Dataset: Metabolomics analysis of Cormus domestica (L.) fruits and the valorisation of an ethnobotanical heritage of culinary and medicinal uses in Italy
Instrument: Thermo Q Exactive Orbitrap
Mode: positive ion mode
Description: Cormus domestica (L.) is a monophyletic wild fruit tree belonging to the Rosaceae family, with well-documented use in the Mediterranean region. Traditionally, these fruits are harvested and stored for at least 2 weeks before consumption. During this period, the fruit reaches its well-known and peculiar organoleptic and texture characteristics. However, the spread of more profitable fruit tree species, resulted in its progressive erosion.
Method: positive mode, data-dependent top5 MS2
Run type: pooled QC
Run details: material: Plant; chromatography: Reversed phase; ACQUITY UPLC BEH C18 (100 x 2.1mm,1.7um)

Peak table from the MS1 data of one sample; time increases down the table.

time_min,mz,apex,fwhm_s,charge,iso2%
9.98,442.800,2.0e6,3,-,-
9.98,773.444,1.9e6,4,-,-
9.98,84.162,1.4e6,3,-,-
9.98,421.216,1.4e6,3,-,-
9.98,781.432,1.3e6,3,-,-
9.98,84.161,1.3e6,3,-,-
9.98,351.181,7.1e5,5,-,-
10.00,429.301,5.9e6,3,2,-
10.00,451.314,5.1e6,3,2,-
10.00,445.278,5.1e6,3,2,-
10.00,519.831,4.8e6,3,-,-
10.00,889.549,4.8e6,3,1,-
10.00,522.308,4.8e6,3,2,-
10.00,884.593,4.2e6,3,1,-
10.00,467.291,3.8e6,3,2,-
10.00,473.327,3.6e6,2,-,-
10.00,407.287,3.2e6,3,2,-
10.00,489.304,2.5e6,3,-,-
10.00,544.321,2.5e6,2,-,-
10.00,933.575,2.1e6,3,-,-
10.00,293.209,1.6e6,4,-,-
10.00,446.236,1.6e6,3,-,-
10.00,468.250,1.5e6,3,2,-
10.00,424.224,1.4e6,3,-,-
10.00,280.263,1.3e6,4,-,-
10.00,465.242,1.2e6,3,-,-
10.00,437.341,6.8e5,3,-,-
10.01,320.256,5.1e6,3,-,-
10.01,455.351,1.3e6,4,-,-
10.01,467.349,1.2e6,6,-,-
10.01,490.263,1.2e6,3,-,-
10.01,298.274,1.1e6,3,-,-
10.01,566.335,9.2e5,4,-,-
10.01,465.333,6.6e5,3,-,-
10.02,249.182,1.8e6,2,-,-
10.02,373.162,1.3e6,4,-,-
10.02,279.193,1.2e6,2,-,-
10.02,481.365,9.9e5,2,-,-
10.02,439.318,8.0e5,5,-,-
10.03,319.224,2.9e6,7,-,-
10.03,463.339,8.3e5,15,-,-
10.05,228.232,3.1e6,3,-,-
10.05,250.214,1.8e6,2,-,-
10.05,283.224,1.5e6,6,-,-
10.05,162.991,1.3e6,10,-,-
10.05,331.260,1.2e6,3,-,-
10.05,337.235,1.0e6,7,-,-
10.05,428.373,8.3e5,3,-,-
10.05,267.193,5.5e5,4,-,-
10.06,274.214,2.3e6,10,1,-
10.06,252.232,1.2e6,9,-,-
10.06,405.297,5.5e5,13,-,-
10.08,391.318,4.2e6,4,1,-
10.08,307.224,1.7e6,9,-,-
10.08,499.375,8.0e5,4,-,-
10.08,285.242,7.3e5,7,-,-
10.09,353.266,3.2e6,3,-,-
10.09,307.260,2.2e6,4,-,-
10.09,262.214,2.1e6,3,-,-
10.09,240.232,1.9e6,3,-,-
10.09,104.107,1.6e6,4,-,-
10.09,493.328,1.0e6,4,-,-
10.09,445.328,5.8e5,5,-,-
10.10,483.380,6.6e6,3,1,-
10.10,269.209,9.8e5,3,-,-
10.10,311.219,7.7e5,4,-,-
10.10,367.282,6.1e5,3,-,-
10.12,311.294,4.6e6,3,1,-
10.12,419.313,2.2e6,5,1,-
10.12,313.273,2.0e6,4,-,-
10.12,162.991,1.1e6,4,-,-
10.12,355.152,9.8e5,4,-,-
10.12,425.377,9.1e5,3,-,-
10.12,253.214,6.6e5,5,-,-
10.12,291.229,5.5e5,21,-,-
10.13,321.240,6.0e6,4,1,-
10.13,293.209,1.6e6,3,-,-
10.13,299.258,1.5e6,6,-,-
10.13,395.276,9.3e5,6,-,-
10.13,298.214,5.9e5,6,-,-
10.14,401.302,7.0e5,3,-,-
10.14,465.355,6.3e5,10,-,-
10.16,391.245,1.8e6,3,-,-
10.16,389.302,1.2e6,7,-,-
10.17,331.224,4.6e6,6,1,-
10.17,437.341,3.2e6,3,1,-
10.17,409.346,1.9e6,2,1,-
10.17,701.371,1.8e6,2,-,-
10.17,309.241,1.7e6,7,-,-
10.17,140.068,1.5e6,19,-,-
10.17,309.276,1.4e6,4,-,-
10.17,335.292,1.3e6,3,-,-
10.17,305.211,1.3e6,2,-,-
10.17,162.991,1.1e6,4,-,-
10.17,295.224,1.1e6,6,-,-
10.17,189.163,8.3e5,2,-,-
10.17,490.389,8.3e5,8,-,-
10.17,485.112,7.8e5,3,-,-
10.18,312.362,4.9e6,3,-,-
10.18,455.351,4.7e6,10,1,-
10.18,379.245,9.0e5,5,-,-
10.18,349.235,8.2e5,11,-,-
10.18,327.251,7.6e5,4,-,-
10.18,209.114,7.1e5,182,-,-
10.20,323.255,6.4e6,3,1,-
10.20,477.333,5.2e6,3,-,-
10.20,283.263,2.3e6,4,-,-
10.20,371.162,2.2e6,10,1,-
10.20,102.970,1.4e6,45,-,-
10.20,235.205,1.0e6,5,-,-
10.20,363.250,5.7e5,17,-,-
10.21,421.328,9.1e5,5,-,-
10.21,241.068,8.6e5,59,-,-
10.22,473.362,6.8e6,4,1,-
10.22,149.023,1.7e6,26,-,-
10.22,293.247,1.2e6,6,-,-
10.22,395.313,9.5e5,3,-,-
10.22,205.057,6.4e5,220,-,-
10.22,419.276,5.8e5,5,-,-
10.22,463.303,5.6e5,4,-,-
10.22,427.356,5.5e5,9,-,-
10.24,314.341,1.2e6,3,-,-
10.24,589.341,1.0e6,6,-,-
10.24,205.158,7.3e5,4,-,-
10.24,507.329,6.0e5,6,-,-
10.25,316.203,3.3e6,6,1,-
10.25,104.107,2.9e6,3,-,-
10.25,407.313,2.8e6,6,1,-
10.25,261.221,2.3e6,5,-,-
10.25,337.235,1.8e6,4,-,-
10.25,323.305,1.7e6,4,-,-
10.25,262.214,1.7e6,2,-,-
10.25,362.200,1.3e6,5,-,-
10.25,399.178,7.4e5,5,-,-
10.26,363.287,6.0e6,3,1,-
10.26,297.240,3.3e6,7,1,-
10.26,341.305,1.1e6,4,-,-
10.26,355.320,1.0e6,4,-,-
10.28,293.209,1.7e6,3,-,-
10.28,514.425,1.5e6,3,-,-
10.28,493.308,1.0e6,3,-,-
10.28,343.284,9.4e5,6,-,-
10.28,754.574,8.7e5,3,-,-
10.29,403.318,4.6e6,3,1,-
10.29,430.389,3.3e6,3,-,-
10.29,247.169,1.7e6,3,-,-
10.29,207.174,1.7e6,4,-,-
10.29,257.190,1.3e6,4,-,-
10.29,162.991,1.2e6,14,-,-
10.29,381.336,9.2e5,3,-,-
10.29,288.230,8.2e5,6,-,-
10.29,203.179,6.2e5,3,-,-
10.30,380.337,1.7e6,5,-,-
10.30,375.250,1.5e6,5,-,-
10.30,467.349,1.3e6,3,-,-
10.32,512.415,2.9e6,5,1,-
10.32,468.389,2.6e6,6,1,-
10.32,424.363,2.0e6,5,1,-
10.32,323.219,9.2e5,10,-,-
10.32,688.520,5.9e5,4,-,-
10.32,505.386,5.5e5,5,-,-
10.33,473.344,6.4e6,6,1,-
10.33,237.221,5.3e6,3,-,-
10.33,299.305,5.2e6,3,-,-
10.33,344.217,5.0e6,2,-,-
10.33,292.203,4.7e6,3,-,-
10.33,517.370,4.1e6,5,1,-
10.33,362.166,3.8e6,2,-,-
10.33,605.423,2.0e6,5,1,-
10.33,556.441,1.6e6,6,1,-
10.33,600.467,1.1e6,6,1,-
10.33,644.493,9.6e5,5,1,-
10.33,402.258,7.1e5,9,-,-
10.34,561.396,2.9e6,6,1,-
10.34,649.448,1.4e6,5,1,-
10.34,349.307,8.4e5,5,-,-
10.34,693.475,7.6e5,10,-,-
10.34,437.323,5.6e5,6,-,-
10.34,737.501,5.5e5,3,-,-
10.36,500.274,5.2e6,3,-,-
10.36,329.245,1.6e6,3,-,-
10.36,280.263,1.1e6,6,-,-
10.36,347.255,6.4e5,6,-,-
10.37,325.235,2.7e6,3,-,-
10.37,313.177,2.6e6,3,-,-
10.37,277.214,1.7e6,3,-,-
10.37,179.070,1.2e6,4,-,-
10.37,326.200,1.1e6,5,-,-
10.38,253.213,3.8e6,2,-,-
10.38,375.250,2.2e6,3,-,-
10.38,171.138,1.0e6,6,-,-
10.40,493.328,4.3e6,3,1,-
10.40,539.318,1.0e6,7,-,-
10.40,279.232,9.9e5,6,-,-
10.40,433.328,8.5e5,6,-,-
10.40,477.354,5.8e5,10,-,-
10.41,275.258,2.8e6,2,-,-
10.41,629.402,1.5e6,3,1,-
10.41,295.263,1.5e6,8,-,-
10.41,374.302,1.5e6,4,-,-
10.41,141.958,1.5e6,32,-,-
10.41,377.302,1.4e6,3,-,-
10.41,460.326,6.0e5,4,-,-
10.42,465.282,5.2e6,6,1,-
10.42,439.266,1.5e6,4,-,-
10.42,380.337,1.2e6,3,-,-
10.42,363.310,9.6e5,5,-,-
10.42,380.246,7.7e5,9,-,-
10.44,473.344,5.9e6,3,1,-
10.44,517.370,4.0e6,3,-,-
10.44,561.396,2.8e6,3,-,-
10.44,512.415,2.1e6,3,-,-
10.44,468.389,1.9e6,5,-,-
10.44,424.363,1.9e6,3,-,-
10.44,605.422,1.6e6,6,-,-
10.44,556.441,1.4e6,3,-,-
10.44,649.449,1.2e6,3,-,-
10.44,641.381,7.6e5,5,-,-
10.45,357.203,4.0e6,3,-,-
10.45,361.234,1.7e6,3,-,-
10.45,267.229,1.2e6,10,-,-
10.45,335.221,1.1e6,3,-,-
10.46,315.253,2.8e6,6,1,-
10.46,305.245,1.2e6,9,-,-
10.48,245.226,7.0e6,2,-,-
10.48,388.182,5.6e6,2,-,-
10.48,311.305,5.1e6,2,-,-
10.48,348.238,3.8e6,2,-,-
10.48,339.337,2.9e6,2,-,-
10.48,390.179,2.5e6,2,-,-
10.48,432.203,2.3e6,2,-,-
10.48,380.187,2.2e6,2,-,-
10.48,198.185,2.0e6,2,-,-
10.48,75.560,1.9e6,2,-,-
10.48,156.138,1.8e6,2,-,-
10.48,184.169,1.8e6,2,-,-
10.48,170.154,1.6e6,2,-,-
10.48,392.177,1.4e6,2,-,-
10.48,142.122,1.4e6,2,-,-
10.48,326.245,1.3e6,9,1,-
10.48,431.349,1.1e6,5,-,-
10.48,128.107,1.0e6,2,-,-
10.49,162.991,1.1e6,5,-,-
10.49,579.385,7.7e5,3,-,-
10.49,349.271,6.1e5,15,-,-
10.49,107.070,6.1e5,11,-,-
10.49,139.112,6.0e5,35,-,-
10.50,351.250,2.2e6,5,-,-
10.50,377.326,1.6e6,5,-,-
10.50,350.326,1.5e6,6,-,-
10.50,141.958,1.4e6,6,-,-
10.50,151.096,1.2e6,5,-,-
10.50,195.122,9.5e5,6,-,-
10.50,409.266,8.6e5,9,-,-
10.50,378.357,8.4e5,4,-,-
10.52,531.386,6.6e6,6,1,-
10.52,575.412,4.5e6,6,1,-
10.52,526.431,3.7e6,6,1,-
10.52,482.405,3.4e6,6,1,-
10.52,394.352,3.3e6,6,1,-
10.52,105.110,3.3e6,5,-,-
10.52,619.438,3.2e6,6,1,-
10.52,438.378,3.1e6,6,1,-
10.52,433.365,3.0e6,3,1,-
10.52,570.457,2.5e6,6,1,-
10.52,277.214,2.2e6,3,-,-
10.52,663.464,2.1e6,6,1,-
10.52,387.253,1.2e6,5,2,-
10.52,707.490,1.2e6,6,1,-
10.52,422.384,9.6e5,4,-,-
10.52,421.352,9.4e5,5,-,-
10.52,421.328,8.3e5,4,-,-
10.52,702.535,6.4e5,8,1,-
10.52,365.240,6.1e5,8,-,-
10.52,465.378,5.7e5,8,-,-
10.53,751.517,5.7e5,8,-,-
10.54,297.279,2.9e6,3,-,-
10.54,614.483,1.8e6,6,1,-
10.54,461.360,1.5e6,5,-,-
10.54,658.509,1.2e6,6,-,-
10.54,353.229,1.0e6,10,-,-
10.54,373.307,7.2e5,3,-,-
10.56,371.162,7.5e5,7,-,-
10.56,405.203,6.1e5,5,-,-
10.57,441.282,1.5e6,5,-,-
10.57,149.006,5.8e5,41,-,-
10.58,353.341,2.3e6,2,-,-
10.58,149.023,1.4e6,4,-,-
10.58,339.250,1.3e6,6,-,-
10.60,522.355,5.6e6,3,1,-
10.60,544.337,4.2e6,3,-,-
10.60,351.250,2.5e6,4,-,-
10.60,141.958,1.3e6,5,-,-
10.60,393.239,1.1e6,4,-,-
10.60,162.991,1.1e6,6,-,-
10.60,537.355,7.4e5,5,-,-
10.60,383.277,6.8e5,6,-,-
10.61,431.279,7.1e5,10,-,-
10.62,306.279,3.0e6,5,1,-
10.62,352.262,5.7e5,5,-,-
10.64,637.428,3.1e6,3,1,-
10.64,191.179,3.1e6,5,1,-
10.64,681.454,2.0e6,3,1,-
10.64,417.297,1.8e6,5,-,-
10.64,282.221,1.6e6,5,1,-
10.64,725.480,1.5e6,3,-,-
10.64,769.506,9.1e5,3,-,-
10.64,676.499,8.2e5,4,-,-
10.64,720.525,7.5e5,3,-,-
10.65,549.375,5.0e6,4,1,-
10.65,505.349,4.6e6,4,1,-
10.65,593.402,3.8e6,4,1,-
10.65,461.323,3.7e6,4,1,-
10.65,294.219,3.5e6,5,-,-
10.65,368.425,3.1e6,3,-,-
10.65,501.331,1.5e6,4,1,-
10.65,588.446,1.4e6,4,-,-
10.65,467.297,1.2e6,4,-,-
10.65,632.473,1.1e6,4,-,-
10.65,544.420,1.1e6,3,-,-
10.65,162.991,1.1e6,7,-,-
10.65,186.045,6.9e5,182,-,-
10.66,479.349,5.0e6,5,1,-
10.66,405.333,4.3e6,4,-,-
10.66,457.367,3.5e6,3,1,-
10.66,449.360,2.8e6,6,-,-
10.66,220.934,2.7e6,46,-,-
10.66,316.261,1.3e6,3,-,-
10.66,295.263,1.2e6,5,-,-
10.66,281.245,5.6e5,3,-,-
10.68,157.083,2.2e6,43,-,-
10.68,129.980,1.5e6,245,-,-
10.68,177.164,9.2e5,6,-,-
10.68,537.376,8.0e5,5,-,-
10.68,411.362,7.7e5,3,-,-
10.68,643.526,7.0e5,20,1,-
10.69,325.271,4.7e6,6,1,-
10.69,445.365,2.8e6,3,-,-
10.69,313.273,1.9e6,8,-,-
10.69,633.454,1.8e6,6,-,-
10.69,677.479,1.0e6,5,-,-
10.70,501.375,5.5e6,6,1,-
10.70,540.446,1.8e6,6,1,-
10.70,408.368,1.8e6,6,-,-
10.70,452.394,1.6e6,6,1,-
10.70,496.420,1.6e6,6,1,-
10.70,364.342,1.1e6,5,-,-
10.70,584.472,1.1e6,6,1,-
10.70,628.499,7.6e5,6,-,-
10.72,313.320,7.0e6,3,-,-
10.72,268.263,5.4e6,2,-,-
10.72,545.401,3.4e6,6,1,-
10.72,589.427,2.7e6,6,1,-
10.72,151.096,9.8e5,5,-,-
10.72,721.506,6.7e5,4,-,-
10.72,672.524,6.6e5,4,-,-
10.73,76.064,4.9e6,3,-,-
10.73,247.242,4.8e6,3,-,-
10.73,341.353,4.6e6,4,1,-
10.73,361.235,4.5e6,4,-,-
10.73,70.568,4.2e6,3,-,-
10.73,382.203,4.1e6,3,1,59
10.73,305.283,3.7e6,2,-,-
10.73,440.235,3.6e6,3,-,-
10.73,301.252,3.5e6,3,-,-
10.73,382.279,3.3e6,3,-,-
10.73,434.218,3.2e6,3,-,-
10.73,350.253,3.1e6,4,-,-
10.73,394.193,2.8e6,3,-,-
10.73,356.279,2.6e6,3,-,-
10.73,502.206,1.7e6,3,-,-
10.73,325.321,1.7e6,3,-,-
10.73,484.324,1.5e6,3,-,-
10.73,381.207,1.5e6,3,-,-
10.73,206.071,1.2e6,33,-,-
10.73,341.157,9.8e5,21,-,-
10.73,83.085,7.6e5,2,-,-
10.73,634.457,7.2e5,7,-,-
10.74,447.344,2.2e6,5,-,-
10.74,475.375,1.0e6,2,-,-
10.74,450.363,9.0e5,10,-,-
10.74,379.245,5.6e5,9,-,-
10.76,339.289,2.0e6,2,-,-
10.76,421.253,1.8e6,5,-,-
10.77,574.535,1.0e6,4,-,-
10.78,347.255,1.7e6,7,-,-
10.78,293.247,7.5e5,8,-,-
10.78,419.349,6.9e5,3,-,-
10.80,393.198,2.2e6,3,-,-
10.81,249.185,5.8e6,3,1,-
10.81,361.234,4.4e6,3,1,-
10.81,483.380,2.9e6,2,-,-
10.81,384.310,1.4e6,3,-,-
10.81,265.179,1.0e6,4,-,-
10.81,400.305,8.9e5,6,-,-
10.81,135.080,8.0e5,3,-,-
10.81,281.245,6.4e5,4,-,-
10.82,308.294,6.3e6,2,-,-
10.82,325.271,3.4e6,3,-,-
10.82,395.255,1.9e6,5,-,-
